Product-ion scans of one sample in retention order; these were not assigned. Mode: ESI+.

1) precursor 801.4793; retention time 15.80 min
**low, ≤ 5 %** 216.9241	377.9837	404.9154	414.0960	460.9207	463.9077	486.8575	598.7625	632.1672	641.9961	648.8157	688.0120	769.5496	797.3514
**mid, 5–25 %** 226.9527	667.9601	698.6920
**top, > 60 %** 801.4780

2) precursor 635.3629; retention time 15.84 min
**low, ≤ 5 %** 183.0948	263.1248	281.1864	288.1493	362.9250	365.8183	507.3250	513.3631	517.6517	557.7241	559.1871	567.3156	579.2009	591.9503	618.4058
**mid, 5–25 %** 226.9564	590.2269
**top, > 60 %** 635.3628

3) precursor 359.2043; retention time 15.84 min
**mid, 5–25 %** 69.0327	80.9472	105.0331	146.9942	147.0724	164.8700	176.9982	178.0055	233.0587	253.0381	268.0059	288.1560	302.9854	352.9935
**high, 25–60 %** 195.9743	205.0341	252.0376
**top, > 60 %** 359.2048

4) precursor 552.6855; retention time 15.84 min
**mid, 5–25 %** 80.9466	90.9769	131.0656	195.0353	205.0315	211.1151	248.1341	296.0589	298.0424	339.6851	341.1024	380.1791	418.2491	450.7789	496.9047
**high, 25–60 %** 234.0598
**top, > 60 %** 233.0629	340.1038

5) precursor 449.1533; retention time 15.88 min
**mid, 5–25 %** 72.0816	80.9480	89.0581	108.0941	169.0151	209.1139	237.0757	291.1191	317.2042	353.2288	364.8280	377.1960	414.8160	419.1840	433.2165
**high, 25–60 %** 133.0856	235.0585
**top, > 60 %** 236.0703

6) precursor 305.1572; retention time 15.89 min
**low, ≤ 5 %** 112.9893	169.0618	196.0759	238.0461	246.0732	249.1102	274.2315
**mid, 5–25 %** 89.0575	90.9754	135.0781	144.0121	199.9972	201.9909	216.0045	252.9089	256.0700	266.1609
**top, > 60 %** 305.1575

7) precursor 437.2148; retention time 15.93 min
**low, ≤ 5 %** 98.0351	152.0462	353.1569	380.0775
**mid, 5–25 %** 90.9772	109.0224	267.1174	267.1531	277.8198	288.0946	314.0849	337.8623	365.1200	380.1422	382.1536	383.1563
**top, > 60 %** 381.1512	437.2183

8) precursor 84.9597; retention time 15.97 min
**low, ≤ 5 %** 61.0088
**high, 25–60 %** 60.0985
**top, > 60 %** 60.9848

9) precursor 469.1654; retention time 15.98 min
**high, 25–60 %** 67.0121	119.0311	123.1167	135.0025	152.9469	227.0509	237.1848	265.0628	302.1938	322.0081	356.1735	376.0539	421.1983	434.7511
**top, > 60 %** 103.0749	164.0048	169.0249	211.0916

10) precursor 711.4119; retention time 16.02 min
**low, ≤ 5 %** 288.9230	458.1124	459.1812	567.0338	576.1034	583.8699	584.1155	628.6183	637.3690	642.9830	653.3561	679.3803	680.0941	680.3870	682.2592	691.1803	707.2331
**top, > 60 %** 711.4112

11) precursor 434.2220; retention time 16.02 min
**mid, 5–25 %** 116.0688	147.1034	152.0396	171.1363	178.1304	181.0827	184.8308	222.8886	238.1127	298.8405	337.1602	344.1051	347.8542	380.1399	382.2198	391.0372	417.2195
**top, > 60 %** 381.1496

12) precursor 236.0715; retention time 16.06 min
**low, ≤ 5 %** 105.1084	107.0853	117.9467	180.1066	180.1291
**mid, 5–25 %** 119.0844	129.9940	154.9017	196.0256
**high, 25–60 %** 85.0626	89.0592	117.8994	153.1268	161.0956	180.0671
**top, > 60 %** 195.9737

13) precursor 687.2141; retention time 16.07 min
**mid, 5–25 %** 76.0377	147.1029	158.9622	174.0569	176.0530	176.0680	217.0622	335.1071	336.1182	354.1202	355.1096	528.1784	585.7034	596.0399	687.2114
**high, 25–60 %** 160.0412	309.1258
**top, > 60 %** 353.1154

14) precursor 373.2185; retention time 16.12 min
**mid, 5–25 %** 89.0575	91.0531	100.9910	132.9868	134.0673	195.0665	220.1675	245.1726	252.0834	292.0022	301.0380	303.1985	313.1979	317.1665
**high, 25–60 %** 103.0400	193.1224	293.9568
**top, > 60 %** 373.2158

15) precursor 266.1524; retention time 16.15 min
**low, ≤ 5 %** 80.9897	81.1056	98.9453
**mid, 5–25 %** 103.0558	113.0872	161.1994	180.1360	208.1373	250.1760	250.3089
**high, 25–60 %** 80.9483	85.0644	95.9658	183.9949	203.8661
**top, > 60 %** 81.0676	121.0990	157.8729

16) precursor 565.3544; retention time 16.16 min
**low, ≤ 5 %** 144.9581	205.0544	208.1065	228.8698	234.2033	293.8264	294.9381	325.1615	342.1297	366.1432	393.1467	399.7190	409.1850	442.7284	448.9658	531.9572
**mid, 5–25 %** 226.9494
**top, > 60 %** 565.3547

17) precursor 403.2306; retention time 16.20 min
**low, ≤ 5 %** 102.0513	133.0836	135.9736	271.1174	291.2055	331.0622	346.1895	375.2180	386.1580	386.2607	388.4226
**mid, 5–25 %** 83.0495	247.0955	279.0802	281.1751	287.1879	289.1032
**top, > 60 %** 403.2282

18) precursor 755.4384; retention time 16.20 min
**low, ≤ 5 %** 130.0626	356.9277	410.8517	414.8669	445.1973	480.7421	485.8539	551.7761	564.7196	582.7532	631.0125	642.6282
**mid, 5–25 %** 90.9774	361.1317	370.1329	619.7128	623.0348
**top, > 60 %** 755.4401

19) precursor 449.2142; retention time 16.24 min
**low, ≤ 5 %** 85.9966	163.0704	190.1176	200.9283	205.0816	229.0663	236.0069	256.1432	258.8145	315.1147	338.1001	351.1765	386.0672	387.1194	387.1436	396.1107	427.2305
**top, > 60 %** 449.2138

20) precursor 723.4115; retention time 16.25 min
**low, ≤ 5 %** 201.1517	303.8996	417.9691	583.1646	589.0901	595.5035	611.0662	706.0399
**mid, 5–25 %** 80.9474	226.9644	424.2230	516.0680	615.8990	632.7527	639.3579	666.0235	706.2438
**top, > 60 %** 723.4102

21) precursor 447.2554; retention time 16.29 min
**low, ≤ 5 %** 89.0598	113.0564	129.9883	139.0337	157.0812	162.1083	168.0383	220.8593	251.0910	259.1647	270.9121	325.1219	332.1706	361.1792	375.8497	388.0619	410.8522
**top, > 60 %** 447.2544

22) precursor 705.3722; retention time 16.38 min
**low, ≤ 5 %** 190.0510	515.3819	640.3873
**mid, 5–25 %** 639.3881
**high, 25–60 %** 638.3878	705.3714
**top, > 60 %** 637.3846

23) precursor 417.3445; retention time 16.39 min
**low, ≤ 5 %** 129.0532	139.0753	184.1057	220.2288	220.9319	293.1685	301.6786	302.1831	389.2062
**mid, 5–25 %** 221.1718
**top, > 60 %** 220.1671

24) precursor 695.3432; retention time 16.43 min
**low, ≤ 5 %** 175.0273	288.9216	357.8011	430.3290	468.7997	617.3370	637.6910	640.3866	667.2207	679.8170	690.6517
**mid, 5–25 %** 166.0885	190.0485	515.3786	639.3884
**high, 25–60 %** 638.3878
**top, > 60 %** 637.3813	695.3438

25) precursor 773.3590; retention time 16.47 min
**low, ≤ 5 %** 283.1277	515.3825	637.3331	637.8126	638.8740	640.1602	653.3550	695.1404	706.3688	727.3583	732.3143	738.5965	744.3718	773.3575
**mid, 5–25 %** 639.3884	705.3728
**high, 25–60 %** 638.3879
**top, > 60 %** 637.3824

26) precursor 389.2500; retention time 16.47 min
**low, ≤ 5 %** 125.0945	195.1584	197.1693	199.0634	199.1884	290.0841	317.1632	319.1453	319.8304	320.1785	333.1544	345.1898	350.1366	373.2007
**high, 25–60 %** 194.1533	196.1707	198.1838
**top, > 60 %** 389.2498

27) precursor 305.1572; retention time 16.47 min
**low, ≤ 5 %** 71.0928	117.0201	179.9820	202.2200	264.1456	276.0087
**mid, 5–25 %** 201.9866	202.1776	242.7450	266.1581
**top, > 60 %** 305.1568

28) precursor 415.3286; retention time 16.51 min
**low, ≤ 5 %** 74.0671	103.0727	107.0845	146.9738	218.2087	219.0529	220.2302	222.1678	292.1756	302.6805	310.6849	345.1877	382.7096
**mid, 5–25 %** 90.9755	219.1545	221.1716
**top, > 60 %** 218.1504	220.1667

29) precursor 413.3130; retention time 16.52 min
**low, ≤ 5 %** 112.0867	204.0095	218.2320	221.1688	281.1722	314.2394
**mid, 5–25 %** 219.1535	220.1669
**top, > 60 %** 218.1510

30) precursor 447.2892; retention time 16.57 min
**low, ≤ 5 %** 112.0799	253.1063	301.1388	371.2303	374.2594	378.1606	389.2499	392.3637	394.1537	399.2557
**mid, 5–25 %** 124.0389	166.0887	221.9858	268.1172	375.2082	395.1663	432.2316
**top, > 60 %** 447.2910

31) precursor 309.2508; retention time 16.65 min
**low, ≤ 5 %** 61.9663	71.0406	136.1259	178.1737
**mid, 5–25 %** 110.0573	137.0948	202.1008	245.1073	264.1631	283.2895	294.1227
**high, 25–60 %** 70.9973	80.0230	145.1200	179.0997
**top, > 60 %** 309.2541

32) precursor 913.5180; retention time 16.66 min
**mid, 5–25 %** 280.3414	446.9973	448.3394	469.1831	518.3098	529.0911	637.3790	638.3861	732.3284	799.1494	830.4590	834.8190	835.4689	845.0297	847.9742	849.9104	878.1142
**top, > 60 %** 913.5160

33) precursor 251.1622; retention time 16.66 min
**low, ≤ 5 %** 67.0994
**mid, 5–25 %** 150.1241	164.1649	179.1056
**high, 25–60 %** 73.0264	84.9589	90.9765	110.0685	150.0887	191.9955
**top, > 60 %** 67.0529

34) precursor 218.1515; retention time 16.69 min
**low, ≤ 5 %** 136.9572
**mid, 5–25 %** 107.0452	109.1297	114.0175	125.1230	134.1451	136.9243	177.0895	179.0357	179.0552	189.8690
**high, 25–60 %** 113.9935
**top, > 60 %** 108.0533	109.0993	134.0970	178.9984	218.1485

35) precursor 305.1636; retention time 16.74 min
**low, ≤ 5 %** 79.0293	85.8713	139.1642	144.9859	225.9958	234.2336	247.2032	249.7643	256.0605
**mid, 5–25 %** 111.0058	234.1802	247.1493	250.9650
**top, > 60 %** 305.1604

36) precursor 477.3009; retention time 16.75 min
**low, ≤ 5 %** 69.0349	165.0495	177.1259	225.1818	247.0931	301.1404	318.1763	361.2002	384.9243	389.2223	411.0102	445.1320	446.9953	456.7477	457.2403	461.2471	475.1223
**top, > 60 %** 477.3031

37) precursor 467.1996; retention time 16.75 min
**low, ≤ 5 %** 207.0959	239.1035	285.1651	342.1551
**mid, 5–25 %** 80.9448	90.9762	99.0820	145.1222	165.0500	167.0487	223.1065	230.0525	261.0709	301.1007	343.1692
**high, 25–60 %** 133.0644	319.1140
**top, > 60 %** 467.2035

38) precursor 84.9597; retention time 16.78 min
**low, ≤ 5 %** 67.0082
**mid, 5–25 %** 73.6050
**top, > 60 %** 66.9529

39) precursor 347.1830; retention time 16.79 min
**low, ≤ 5 %** 110.9188	245.7943	275.1250
**mid, 5–25 %** 69.0717	80.9454	113.0589	180.0744	191.1035	231.0922	247.0971	249.1974	261.1440	277.1585	287.1975	309.1290	320.1863	331.3531
**top, > 60 %** 347.1815

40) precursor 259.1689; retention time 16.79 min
**low, ≤ 5 %** 188.2245	203.1670	227.1834
**mid, 5–25 %** 189.1114	203.1423	205.1833	205.2103	219.1519
**high, 25–60 %** 71.0496	188.0826	189.0843	223.1863	227.1230	259.1707
**top, > 60 %** 203.1051

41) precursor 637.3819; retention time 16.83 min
**low, ≤ 5 %** 288.9236	327.9291	367.9400	373.8544	515.3707	516.3791	570.9904	571.0161	622.0846
**mid, 5–25 %** 89.0574	191.0524	192.0411	445.8023	451.2273	499.7810	521.0084	542.2654
**top, > 60 %** 637.3779

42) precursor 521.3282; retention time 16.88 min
**low, ≤ 5 %** 139.0126	234.8951	286.0969	339.1895	387.1503	408.1784	431.0295	468.1861	473.9644	475.2639	505.2754
**mid, 5–25 %** 149.0409	215.0333	247.1287	328.1146	345.2021	503.2621
**top, > 60 %** 521.3270

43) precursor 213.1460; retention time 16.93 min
**low, ≤ 5 %** 77.0754	120.9209	155.1984	159.1247
**mid, 5–25 %** 71.0840	74.0567	84.9603	100.0734	130.1620	137.9653	155.1416	156.1703	159.0856	168.9500	213.1449
**high, 25–60 %** 161.0082
**top, > 60 %** 77.0376

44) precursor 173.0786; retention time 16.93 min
**low, ≤ 5 %** 96.9808	146.1322	147.0622
**high, 25–60 %** 87.0730	101.0983
**top, > 60 %** 96.9601	146.0828	147.0110	147.0913

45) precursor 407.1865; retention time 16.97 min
**mid, 5–25 %** 73.0292	112.0465	125.0186	145.0659	169.0483	177.0862	182.9961	198.2206	208.0528	210.1250	223.1420	233.1121	250.1765	309.0507	341.1241	351.2116	391.2439
**top, > 60 %** 407.1896

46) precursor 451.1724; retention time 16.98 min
**low, ≤ 5 %** 80.0203	80.9870	223.0895	234.1192	317.0984	347.1618	391.2068	395.1666	416.1243	419.2242	420.2409
**mid, 5–25 %** 87.0435	89.0572	183.0618	184.0668	407.1735	418.2274
**top, > 60 %** 451.1736

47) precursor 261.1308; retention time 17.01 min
**low, ≤ 5 %** 147.0829	177.1788
**mid, 5–25 %** 79.0532	133.0628	161.0944	190.1429	203.1429	244.1324
**top, > 60 %** 177.1261	261.1320

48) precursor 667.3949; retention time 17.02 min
**low, ≤ 5 %** 172.0270	216.9221	328.1307	329.0555	350.8881	356.4062	420.8764	423.9024	428.3823	468.8112	514.8055	549.0511	604.6736	622.9597
**mid, 5–25 %** 64.9772	299.1185	496.2018
**top, > 60 %** 667.4025

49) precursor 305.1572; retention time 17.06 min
**low, ≤ 5 %** 61.9143	72.0795	72.0974	112.0315	149.0561	213.1660	216.8737	216.9663	249.1873	286.1809	303.2797
**mid, 5–25 %** 111.0475	113.0582	143.1058	149.9848	249.1409	260.2167
**top, > 60 %** 305.1598

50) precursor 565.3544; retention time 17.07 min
**low, ≤ 5 %** 105.9628	133.0593	137.0143	203.9584	297.1727	389.1120	457.2943	471.1621	477.2642	506.7226	521.2847	550.8069
**mid, 5–25 %** 226.9518	230.0829	243.0120	475.7362	544.6191
**top, > 60 %** 565.3543

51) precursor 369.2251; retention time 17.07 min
**mid, 5–25 %** 80.9021	87.0413	121.1621	203.0634	263.1661	279.1210
**high, 25–60 %** 79.0527	97.0649	252.8875	311.1455	326.8206	330.1308
**top, > 60 %** 121.0628	122.0675	164.0700	177.1253	207.0992	261.1432

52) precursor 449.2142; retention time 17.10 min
**low, ≤ 5 %** 73.0266	80.9439	83.0489	129.9879	130.1385	133.0828	251.1251	256.2639	276.1656	300.2845	309.0998	334.1422	337.0816
**mid, 5–25 %** 128.0843	375.2103	391.2076	393.1527
**top, > 60 %** 449.2138

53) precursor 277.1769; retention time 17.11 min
**low, ≤ 5 %** 113.0920	115.0526	121.1454	130.1073	145.8412
**mid, 5–25 %** 86.0433	90.9743	109.1340	121.1196	234.0702	245.1459	247.1273	248.1416	277.1741
**high, 25–60 %** 113.0584	115.0066	121.0995
**top, > 60 %** 80.9480

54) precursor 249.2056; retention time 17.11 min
**low, ≤ 5 %** 60.0843	79.0872	99.1083	128.0777	204.2349
**mid, 5–25 %** 82.9647	84.9578	122.0179	181.0884	190.9023
**high, 25–60 %** 79.0547	99.0788
**top, > 60 %** 60.0520

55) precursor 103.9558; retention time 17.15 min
**mid, 5–25 %** 64.9258	66.0887
**top, > 60 %** 66.0456

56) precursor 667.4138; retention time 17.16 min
**low, ≤ 5 %** 138.1272	307.1808	379.0763	404.2705	431.9422	448.8710	467.7737	474.0272	533.0973	544.0224	553.7564	582.7921
**mid, 5–25 %** 432.8618	437.7370	555.8224	615.1136	621.0558
**top, > 60 %** 667.4095

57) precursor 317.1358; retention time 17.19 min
**mid, 5–25 %** 79.0543	110.8854	159.0648	162.1252	164.9298	184.2078	203.1720	204.1067	245.0793	256.2610	258.1673	261.1411	275.8419
**high, 25–60 %** 71.0835	183.0142	203.1054	203.1302
**top, > 60 %** 317.1344

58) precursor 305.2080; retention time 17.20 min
**low, ≤ 5 %** 80.9645	109.1086	122.1197
**mid, 5–25 %** 75.0168	80.9473	85.0645	108.0715	207.0667	243.1061	265.0573	275.1253
**high, 25–60 %** 108.0447	109.0629	206.0357	248.0960	275.1585
**top, > 60 %** 305.2052

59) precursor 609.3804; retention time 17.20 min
**low, ≤ 5 %** 135.0795	280.3432	282.2121	321.1206	358.3397	435.5177	466.1902	472.8433	475.8865	516.6637	537.3710	541.2510
**mid, 5–25 %** 274.9705	288.9220	332.8386	365.1909	419.8277
**top, > 60 %** 609.3763

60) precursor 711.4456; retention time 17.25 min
**low, ≤ 5 %** 390.9337	407.8631	435.2291	511.1337	526.7317	582.8136	645.3362	682.4044
**mid, 5–25 %** 305.1748	437.2199	438.9141	481.0053	487.7146	517.7062	527.1938	578.3087	619.1404
**top, > 60 %** 711.4446

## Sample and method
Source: Homo sapiens
Acquired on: 6540 Q-TOF LC/MS
Study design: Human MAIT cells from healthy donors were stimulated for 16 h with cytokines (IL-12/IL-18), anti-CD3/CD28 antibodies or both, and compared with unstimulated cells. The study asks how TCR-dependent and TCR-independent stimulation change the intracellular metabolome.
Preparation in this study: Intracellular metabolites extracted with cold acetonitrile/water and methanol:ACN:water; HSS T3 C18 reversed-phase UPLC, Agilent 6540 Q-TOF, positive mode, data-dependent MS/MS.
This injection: time: 16 h; treatment: IL-12/IL-18 plus anti-CD3/CD28; material: MAIT cells (CD161+ TCR Va7.2+), intracellular extract
Data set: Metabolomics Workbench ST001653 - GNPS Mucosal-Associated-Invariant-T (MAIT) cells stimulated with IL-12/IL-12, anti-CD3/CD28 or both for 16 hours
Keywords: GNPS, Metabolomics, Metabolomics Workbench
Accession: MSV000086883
